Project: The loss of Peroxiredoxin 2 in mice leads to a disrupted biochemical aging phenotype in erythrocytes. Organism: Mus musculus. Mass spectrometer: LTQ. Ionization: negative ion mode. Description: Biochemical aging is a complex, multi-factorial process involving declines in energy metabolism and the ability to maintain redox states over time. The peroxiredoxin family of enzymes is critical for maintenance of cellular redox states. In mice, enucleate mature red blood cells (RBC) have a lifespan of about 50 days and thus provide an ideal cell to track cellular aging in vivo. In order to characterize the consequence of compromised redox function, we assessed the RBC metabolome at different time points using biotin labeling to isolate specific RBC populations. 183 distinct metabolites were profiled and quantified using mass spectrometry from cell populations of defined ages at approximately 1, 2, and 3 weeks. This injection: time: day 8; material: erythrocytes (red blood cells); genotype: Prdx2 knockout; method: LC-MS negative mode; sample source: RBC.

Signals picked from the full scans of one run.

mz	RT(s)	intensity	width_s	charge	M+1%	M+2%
362.2	310	4.5e3	6	-	-	-
364.3	310	4.2e3	9	-	-	-
432.2	310	3.2e3	3	-	-	-
427.4	310	2.4e3	6	-	-	-
483.1	310	2.2e3	2	-	-	-
386.3	310	2.2e3	5	-	-	-
476.6	310	1.4e3	2	-	-	-
378.0	310	9.2e3	3	-	-	-
291.2	310	9.1e3	3	-	-	-
265.3	310	6.6e3	2	-	-	-
320.6	310	3.3e3	5	-	-	-
374.4	310	3.3e3	1	-	-	-
428.5	310	2.9e3	3	-	-	-
700.5	310	1.8e3	2	-	-	-
656.2	310	1.6e3	3	-	-	-
796.3	310	1.6e3	12	-	-	-
488.4	310	1.5e3	5	-	-	-
242.3	311	5.0e3	7	-	-	-
756.4	311	3.9e3	2	-	-	-
490.2	311	2.4e3	2	1	51	-
435.3	311	1.7e3	7	-	-	-
460.9	311	1.6e3	7	-	-	-
496.3	311	1.6e3	6	-	-	-
555.4	311	1.2e3	9	-	-	-
750.6	311	1.2e3	5	-	-	-
380.3	311	5.4e3	2	-	-	-
288.1	311	4.2e3	2	-	-	-
430.3	311	2.7e3	7	-	-	-
458.3	311	2.3e3	5	-	-	-
902.1	311	2.2e3	5	-	-	-
358.2	311	2.0e3	5	-	-	-
470.2	311	1.1e3	5	-	-	-
533.2	311	1.1e3	4	-	-	-
837.0	311	1.1e3	3	-	-	-
355.3	312	7.7e3	3	-	-	-
312.3	312	5.2e3	6	-	-	-
879.0	312	1.1e3	6	-	-	-
463.0	312	5.7e3	5	-	-	-
462.4	312	4.6e3	4	-	-	-
483.7	312	1.6e3	3	-	-	-
